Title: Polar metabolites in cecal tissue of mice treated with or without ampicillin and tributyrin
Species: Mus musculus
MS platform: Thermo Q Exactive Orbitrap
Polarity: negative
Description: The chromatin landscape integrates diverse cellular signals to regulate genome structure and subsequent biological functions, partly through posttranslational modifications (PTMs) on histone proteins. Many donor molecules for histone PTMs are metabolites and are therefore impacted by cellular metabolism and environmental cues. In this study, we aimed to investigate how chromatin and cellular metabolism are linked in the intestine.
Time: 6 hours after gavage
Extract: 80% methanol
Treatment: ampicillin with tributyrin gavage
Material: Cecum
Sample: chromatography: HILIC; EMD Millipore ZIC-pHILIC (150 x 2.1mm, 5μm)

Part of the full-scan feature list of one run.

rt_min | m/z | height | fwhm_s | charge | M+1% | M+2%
13.52 | 254.933 | 4.6e4 | 13 | - | - | -
13.53 | 510.194 | 2.6e5 | 11 | 1 | 21 | 6
13.56 | 401.130 | 4.1e5 | 13 | 1 | 18 | -
13.56 | 272.944 | 3.9e5 | 15 | 1 | 8 | -
13.56 | 140.919 | 2.9e5 | 13 | - | - | -
13.56 | 142.917 | 2.6e5 | 13 | - | - | -
13.56 | 355.124 | 8.1e4 | 13 | - | - | -
13.56 | 110.036 | 7.6e4 | 19 | - | - | -
13.56 | 92.026 | 6.6e4 | 11 | - | - | -
13.56 | 547.188 | 4.6e5 | 15 | 1 | 24 | 6
13.59 | 181.029 | 1.3e5 | 21 | - | - | -
13.59 | 435.051 | 7.9e4 | 15 | - | - | -
13.59 | 555.174 | 1.0e5 | 13 | 1 | 22 | 5
13.62 | 270.946 | 4.1e5 | 17 | - | - | -
13.62 | 270.982 | 1.8e5 | 11 | 1 | 12 | 96
13.62 | 383.119 | 1.1e5 | 10 | - | - | -
13.62 | 102.957 | 8.1e4 | 19 | - | - | -
13.62 | 327.057 | 7.4e4 | 13 | - | - | -
13.62 | 269.962 | 4.4e4 | 13 | - | - | -
13.63 | 491.162 | 1.7e5 | 15 | 1 | 22 | 5
13.63 | 601.176 | 9.2e4 | 11 | 1 | 21 | 6
13.65 | 279.053 | 4.4e5 | 10 | - | - | -
13.65 | 335.079 | 1.4e5 | 11 | - | - | -
13.65 | 260.980 | 1.3e5 | 10 | - | - | -
13.65 | 258.982 | 1.3e5 | 10 | - | - | -
13.65 | 211.001 | 1.2e5 | 17 | - | - | -
13.65 | 327.094 | 9.9e4 | 8 | - | - | -
13.65 | 134.865 | 8.0e4 | 25 | - | - | -
13.65 | 437.048 | 7.7e4 | 17 | - | - | -
13.65 | 371.119 | 7.3e4 | 10 | - | - | -
13.65 | 322.082 | 5.9e4 | 8 | - | - | -
13.65 | 216.954 | 5.7e4 | 8 | - | - | -
13.65 | 203.093 | 5.2e4 | 13 | - | - | -
13.65 | 379.105 | 5.1e4 | 11 | - | - | -
13.65 | 201.802 | 4.9e4 | 10 | - | - | -
13.65 | 367.105 | 4.9e4 | 8 | - | - | -
13.66 | 499.148 | 2.1e5 | 13 | 1 | 20 | -
13.66 | 543.174 | 1.2e5 | 13 | 1 | 21 | -
13.66 | 535.189 | 1.1e5 | 13 | 1 | 20 | -
13.68 | 323.079 | 3.2e5 | 10 | 1 | 12 | -
